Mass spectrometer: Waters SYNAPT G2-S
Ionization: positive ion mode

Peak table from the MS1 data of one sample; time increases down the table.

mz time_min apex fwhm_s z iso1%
93.000 5.14 6.5e2 12 - -
801.214 5.15 5.0e2 8 - -
550.604 5.15 3.8e2 7 - -
762.185 5.15 6.4e2 2 - -
237.052 5.18 7.9e2 8 - -
688.172 5.18 4.2e2 4 - -
161.041 5.19 7.5e2 4 - -
800.209 5.19 7.5e2 3 - -
1056.233 5.19 6.9e2 4 - -
1129.271 5.19 5.0e2 2 - -
984.227 5.19 3.7e2 8 - -
103.020 5.19 4.9e2 24 - -
799.199 5.22 3.7e2 3 - -
119.014 5.22 6.8e2 2 - -
1024.267 5.22 3.9e2 3 - -
161.042 5.22 7.0e2 1 - -
1128.261 5.22 6.4e2 10 - -
800.216 5.22 6.3e2 2 - -
230.099 5.22 4.2e2 1 - -
263.098 5.22 4.1e2 6 - -
950.236 5.23 5.6e2 6 - -
152.116 5.23 5.0e2 1 - -
1023.263 5.24 7.0e2 3 - -
182.186 5.24 5.4e2 7 - -
1057.245 5.24 7.1e2 3 - -
86.032 5.24 6.0e2 3 - -
1130.261 5.24 8.0e2 18 - -
687.176 5.24 7.4e2 3 - -
1170.291 5.24 5.2e2 3 - -
1024.254 5.25 6.1e2 3 - -
950.247 5.25 5.5e2 6 - -
400.326 5.25 3.8e2 14 - -
836.189 5.25 3.7e2 10 - -
801.206 5.26 5.3e2 7 1 69
688.168 5.26 4.2e2 9 - -
538.138 5.27 4.1e2 4 - -
1169.278 5.27 3.8e2 9 - -
129.035 5.28 5.6e2 10 - -
250.071 5.29 6.6e2 5 - -
1057.238 5.29 5.6e2 5 - -
1170.277 5.29 4.1e2 2 - -
263.096 5.29 4.1e2 3 - -
980.220 5.31 8.6e2 5 - -
949.229 5.31 6.6e2 4 - -
1131.272 5.32 5.8e2 6 - -
1169.290 5.32 5.6e2 5 - -
1095.281 5.35 6.1e2 7 1 97
334.326 5.35 8.6e2 9 - -
349.101 5.35 4.3e2 4 - -
876.230 5.35 4.1e2 3 - -
252.030 5.35 3.8e2 4 - -
1024.257 5.36 6.5e2 13 1 33
487.487 5.36 4.6e2 1 - -
1170.273 5.36 3.9e2 2 - -
1057.245 5.36 6.6e2 6 - -
459.453 5.36 3.7e2 3 - -
163.038 5.37 4.3e2 4 - -
107.015 5.39 4.0e2 8 - -
983.240 5.39 5.1e2 2 - -
1025.249 5.39 4.7e2 2 - -
1128.252 5.40 6.2e2 3 - -
316.237 5.41 3.9e2 3 - -
237.049 5.41 4.1e2 2 - -
349.100 5.42 4.9e2 12 - -
874.211 5.42 3.9e2 1 - -
258.269 5.42 3.7e2 4 - -
836.199 5.42 5.1e2 8 - -
1023.268 5.42 4.5e2 1 - -
1172.291 5.42 4.1e2 6 - -
515.516 5.43 7.1e2 3 1 25
71.049 5.44 4.8e2 3 - -
874.237 5.44 5.9e2 2 - -
288.209 5.44 4.0e2 5 - -
536.147 5.45 6.5e2 4 - -
1171.289 5.46 6.1e2 8 - -
459.456 5.46 6.7e2 4 - -
1096.273 5.46 6.7e2 11 - -
951.248 5.46 4.3e2 1 - -
1056.255 5.47 8.1e2 1 - -
836.189 5.47 3.8e2 3 - -
1057.244 5.47 6.3e2 10 1 61
801.208 5.47 6.3e2 5 - -
344.266 5.47 4.3e2 3 - -
133.029 5.47 5.6e2 7 - -
258.272 5.47 4.0e2 1 - -
337.084 5.47 3.9e2 4 - -
1055.255 5.48 7.4e2 2 - -
1097.270 5.48 6.7e2 10 - -
113.004 5.48 5.2e2 2 - -
1095.282 5.48 3.7e2 3 - -
93.000 5.48 5.9e2 5 - -
984.230 5.48 4.6e2 7 - -
613.156 5.49 4.2e2 4 - -
1170.285 5.49 4.1e2 5 - -
1023.242 5.50 3.7e2 3 - -
877.225 5.50 3.7e2 6 - -
948.229 5.52 4.3e2 6 - -
334.328 5.54 7.4e2 6 - -
161.041 5.54 6.8e2 3 - -
214.245 5.56 5.2e2 4 - -
1128.258 5.57 6.9e2 5 1 57
263.096 5.57 4.1e2 11 - -
762.187 5.58 5.2e2 8 - -
876.218 5.58 4.8e2 11 - -
536.137 5.58 4.9e2 2 - -
252.026 5.58 3.7e2 4 - -
1096.274 5.59 6.1e2 5 - -
1171.287 5.59 5.5e2 7 - -
1096.263 5.61 4.2e2 6 - -
372.296 5.61 4.3e2 4 - -
910.216 5.63 6.1e2 11 - -
1128.272 5.63 3.8e2 3 - -
980.214 5.64 4.4e2 1 - -
688.169 5.64 4.2e2 8 - -
800.211 5.64 6.5e2 16 - -
762.181 5.64 5.5e2 5 - -
536.142 5.64 8.4e2 11 - -
983.228 5.64 7.4e2 3 - -
1098.270 5.64 4.0e2 8 - -
1172.281 5.64 3.8e2 3 - -
982.245 5.65 4.0e2 2 - -
141.034 5.65 8.0e2 8 - -
1055.260 5.66 4.7e2 3 - -
550.605 5.69 4.2e2 10 - -
612.161 5.69 4.4e2 2 - -
947.228 5.69 7.1e2 4 - -
182.185 5.69 5.8e2 14 - -
876.224 5.69 5.0e2 10 - -
1054.245 5.70 7.7e2 6 - -
1057.245 5.70 7.7e2 8 - -
263.098 5.70 4.0e2 4 - -
761.194 5.70 6.3e2 1 - -
1128.262 5.70 5.3e2 8 - -
949.250 5.70 6.2e2 1 - -
1096.271 5.70 5.4e2 6 - -
471.074 5.70 4.2e2 2 - -
1130.259 5.71 7.4e2 4 - -
1024.254 5.71 4.4e2 13 - -
459.457 5.71 4.2e2 4 - -
133.029 5.71 5.5e2 6 - -
487.487 5.71 4.9e2 4 - -
801.209 5.71 3.8e2 6 - -
361.080 5.71 3.8e2 5 - -
1056.244 5.72 8.1e2 9 - -
265.041 5.72 6.8e2 1 - -
984.234 5.72 5.1e2 6 1 37
1131.262 5.72 4.6e2 3 - -
1095.276 5.72 4.4e2 8 - -
103.020 5.73 4.8e2 5 - -
983.237 5.73 4.3e2 8 - -
1022.266 5.73 5.0e2 6 - -
1054.251 5.77 6.7e2 9 - -
835.206 5.80 4.8e2 6 - -
874.227 5.81 7.7e2 8 - -
981.217 5.81 3.7e2 2 - -
253.024 5.81 3.8e2 2 - -
1021.256 5.84 7.7e2 3 - -
876.223 5.84 4.1e2 3 - -
537.143 5.84 5.5e2 4 - -
1096.271 5.84 4.8e2 5 - -
1022.267 5.86 4.2e2 2 - -
146.051 5.86 3.9e2 1 - -
1055.253 5.87 6.7e2 3 - -
1095.278 5.87 4.8e2 1 - -
536.143 5.87 7.7e2 16 - -
875.223 5.87 7.5e2 5 1 46
1057.238 5.87 5.4e2 5 - -
115.019 5.87 5.1e2 2 - -
800.216 5.87 3.8e2 3 - -
459.459 5.87 5.1e2 3 - -
874.230 5.88 5.8e2 2 - -
613.154 5.88 4.7e2 2 - -
612.160 5.89 4.8e2 4 - -
874.222 5.91 7.5e2 7 - -
981.243 5.91 4.7e2 3 - -
1022.255 5.93 6.5e2 15 1 90
240.262 5.94 5.3e2 2 - -
686.179 5.94 5.8e2 6 - -
214.247 5.94 5.7e2 8 - -
336.091 5.94 3.9e2 4 - -
761.192 5.96 8.2e2 9 - -
908.227 5.96 5.7e2 8 - -
876.224 6.01 5.0e2 5 - -
1096.279 6.01 4.7e2 4 - -
1024.262 6.01 4.4e2 3 - -
152.115 6.01 4.0e2 6 - -
1054.250 6.01 8.4e2 10 - -
487.486 6.01 4.1e2 5 - -
909.216 6.03 6.3e2 8 - -
909.208 6.04 5.0e2 8 - -
107.014 6.05 3.8e2 3 - -
688.167 6.06 3.8e2 9 - -
515.517 6.06 6.2e2 3 - -
762.184 6.06 5.3e2 12 - -
910.218 6.06 3.9e2 4 - -
297.134 6.06 3.7e2 2 - -
1128.259 6.06 4.4e2 13 - -
206.120 6.06 4.4e2 1 - -
1023.246 6.07 5.1e2 1 - -
536.148 6.07 4.2e2 1 - -
980.216 6.07 3.9e2 2 - -
1054.257 6.08 6.3e2 2 - -
182.186 6.10 6.5e2 5 - -
1024.259 6.10 5.4e2 3 - -
801.210 6.10 3.7e2 7 - -
687.175 6.10 6.4e2 4 - -
146.049 6.10 4.7e2 7 - -
361.081 6.10 4.5e2 2 - -
687.169 6.11 7.7e2 13 - -
799.217 6.11 4.4e2 3 - -
103.020 6.13 4.5e2 3 - -
258.271 6.13 3.9e2 4 - -
909.203 6.13 4.2e2 2 1 53
947.254 6.14 3.7e2 2 - -
240.261 6.15 5.3e2 4 - -
486.482 6.15 7.4e2 9 - -
1056.246 6.15 5.9e2 8 - -
113.004 6.15 4.8e2 2 - -
1024.252 6.15 4.8e2 13 1 56
800.211 6.16 4.7e2 9 - -
284.323 6.16 5.8e2 4 - -
1097.271 6.16 5.4e2 6 1 68
611.168 6.16 4.5e2 1 - -
1128.263 6.16 4.1e2 4 - -
613.155 6.17 3.8e2 5 - -
908.230 6.18 3.6e2 5 - -
1023.255 6.18 7.6e2 5 - -
1171.287 6.18 3.6e2 10 1 97
950.245 6.18 5.6e2 7 - -
1054.260 6.18 5.2e2 5 - -
1055.241 6.23 6.5e2 10 - -
214.247 6.23 5.4e2 10 - -
161.040 6.24 8.6e2 3 - -
1096.270 6.24 5.1e2 5 1 81
515.517 6.25 4.4e2 7 - -
908.206 6.26 7.8e2 5 - -
874.225 6.26 8.2e2 45 - -
1129.265 6.26 5.0e2 4 - -
687.163 6.27 5.3e2 3 - -
950.234 6.27 5.0e2 10 - -
1022.251 6.30 8.2e2 6 - -
874.232 6.30 5.5e2 3 - -
487.487 6.30 4.3e2 5 - -
875.225 6.31 8.0e2 24 1 47
1096.270 6.31 8.0e2 1 1 45
1023.249 6.31 6.7e2 3 - -
710.173 6.31 4.1e2 3 1 37
1057.257 6.32 4.8e2 3 - -
761.187 6.32 7.5e2 2 - -
361.082 6.33 5.1e2 5 - -
909.214 6.33 6.8e2 11 - -
875.231 6.33 6.3e2 3 - -
1054.246 6.34 7.8e2 8 - -
984.236 6.34 4.0e2 2 - -
1022.259 6.34 7.6e2 11 - -
799.211 6.34 7.0e2 18 - -
948.234 6.34 5.0e2 1 - -
252.027 6.35 4.7e2 1 - -
835.200 6.35 7.6e2 3 - -
761.179 6.35 6.4e2 1 1 72
1096.264 6.35 4.1e2 1 - -
1056.248 6.36 6.1e2 10 1 91
910.212 6.36 4.4e2 1 1 29
258.271 6.36 3.8e2 1 - -
761.189 6.36 8.0e2 5 - -
1097.271 6.36 5.3e2 3 - -
1096.275 6.36 4.5e2 3 - -
536.142 6.37 5.0e2 9 - -
1054.236 6.37 3.7e2 2 - -
250.072 6.37 4.0e2 3 - -
874.238 6.37 5.6e2 2 - -
515.517 6.37 5.2e2 7 - -
906.202 6.37 4.9e2 7 - -
1021.254 6.38 6.7e2 17 - -
1095.271 6.38 4.7e2 6 - -
1054.259 6.38 4.3e2 3 - -
1130.270 6.38 3.8e2 9 - -
800.211 6.39 5.4e2 4 - -
1021.268 6.39 5.0e2 3 - -
284.322 6.40 6.3e2 18 - -
982.246 6.41 4.1e2 7 1 83
982.218 6.41 3.9e2 5 - -
263.100 6.41 4.3e2 6 - -
983.229 6.44 4.6e2 13 - -
835.201 6.48 6.9e2 4 - -
876.217 6.49 4.6e2 1 - -
1130.256 6.49 4.1e2 8 - -
263.098 6.49 5.3e2 6 - -
762.182 6.50 3.8e2 3 - -
349.101 6.50 7.2e2 4 - -
906.225 6.50 8.4e2 1 - -
909.213 6.50 5.5e2 5 - -
152.115 6.51 3.8e2 1 - -
515.509 6.51 3.7e2 1 - -
260.177 6.51 4.7e2 3 - -
950.244 6.51 5.2e2 2 - -
982.217 6.51 3.9e2 1 - -
687.174 6.52 4.5e2 6 1 64
612.149 6.52 3.7e2 2 - -
86.031 6.52 7.1e2 4 - -
1055.263 6.52 3.8e2 5 - -
947.242 6.53 7.9e2 17 - -
836.198 6.53 4.0e2 2 - -
536.139 6.54 4.6e2 2 - -
1023.255 6.54 5.9e2 3 - -
1056.256 6.54 5.3e2 2 - -
161.047 6.56 4.0e2 3 - -
835.208 6.56 4.0e2 2 - -
1097.275 6.57 4.2e2 2 - -
86.032 6.59 8.2e2 11 - -
949.240 6.60 7.6e2 5 - -
983.241 6.60 4.2e2 5 - -
161.041 6.60 7.7e2 1 - -
1022.255 6.60 6.2e2 17 - -
612.155 6.61 6.3e2 11 - -
107.014 6.61 4.6e2 5 - -
284.318 6.67 4.2e2 6 - -
874.233 6.67 7.9e2 1 - -
873.235 6.67 4.3e2 6 - -
1054.245 6.68 5.6e2 27 - -
906.204 6.68 3.9e2 1 - -
93.000 6.69 6.2e2 1 - -
687.171 6.69 6.0e2 11 - -
336.090 6.69 4.4e2 5 - -
611.156 6.69 7.0e2 7 - -
146.050 6.70 7.5e2 14 - -
337.084 6.70 4.8e2 3 - -
487.488 6.70 3.7e2 5 - -
908.208 6.72 5.7e2 3 - -
305.290 6.73 5.2e2 2 - -
761.184 6.75 7.6e2 10 1 63
163.038 6.75 6.2e2 2 - -
1096.268 6.75 5.1e2 1 - -
909.214 6.75 5.0e2 6 - -
801.216 6.75 3.7e2 2 - -
1021.256 6.75 6.7e2 6 - -
161.040 6.76 6.6e2 4 - -
1023.248 6.76 4.3e2 2 - -
949.246 6.76 7.1e2 6 - -
835.208 6.77 5.9e2 1 - -
458.455 6.77 8.5e2 4 - -
334.326 6.77 7.4e2 18 - -
1055.248 6.77 6.6e2 6 - -
799.211 6.77 5.1e2 6 - -
1023.263 6.77 4.4e2 3 - -
250.071 6.77 3.7e2 4 - -
982.232 6.77 8.6e2 16 - -
875.226 6.77 6.1e2 8 - -
455.099 6.78 4.4e2 5 - -
161.042 6.80 6.8e2 3 - -
427.065 6.82 3.8e2 2 - -
949.238 6.82 7.0e2 1 - -
800.212 6.82 4.5e2 3 - -
161.039 6.82 4.6e2 1 - -
536.143 6.83 6.0e2 7 - -
93.000 6.83 6.4e2 9 - -
104.999 6.83 5.5e2 2 - -
835.208 6.83 5.4e2 5 - -
948.241 6.84 7.5e2 11 - -
1021.265 6.84 4.4e2 5 - -
835.198 6.85 6.4e2 8 - -
217.045 6.85 4.0e2 1 - -
908.226 6.85 7.0e2 3 1 60
1022.263 6.85 5.8e2 3 - -
152.115 6.86 3.9e2 4 - -
1095.272 6.86 4.3e2 5 - -
836.197 6.86 4.2e2 5 - -
1129.262 6.86 3.8e2 5 - -
337.082 6.86 3.8e2 3 - -
1055.250 6.89 5.3e2 3 - -
950.239 6.89 4.5e2 11 - -
980.232 6.90 8.3e2 10 - -
486.483 6.90 6.3e2 12 1 39
1023.258 6.90 5.6e2 5 - -
687.163 6.90 4.9e2 6 - -
949.237 6.90 6.7e2 2 - -
1022.254 6.90 5.3e2 6 - -
103.020 6.92 5.5e2 7 - -
455.099 6.92 4.9e2 3 - -
907.209 6.92 7.6e2 5 - -
980.236 6.93 7.4e2 1 - -
129.034 6.93 6.2e2 18 - -
107.015 6.93 4.2e2 5 - -
1130.267 6.94 4.1e2 1 - -
909.224 6.94 4.1e2 3 - -
427.062 6.94 4.1e2 5 - -
250.074 6.94 3.9e2 5 - -
1055.239 6.95 4.5e2 4 - -
550.603 6.95 4.7e2 5 - -
612.158 6.95 4.1e2 4 1 33
173.058 6.95 4.1e2 6 - -
907.221 6.99 7.0e2 2 - -
833.211 6.99 6.5e2 4 - -
981.220 6.99 6.1e2 3 - -
949.241 6.99 5.5e2 4 - -
240.261 6.99 4.3e2 9 - -
361.081 6.99 6.8e2 3 - -
237.052 6.99 6.0e2 12 - -
71.050 7.00 6.8e2 9 - -
801.207 7.01 3.8e2 4 - -
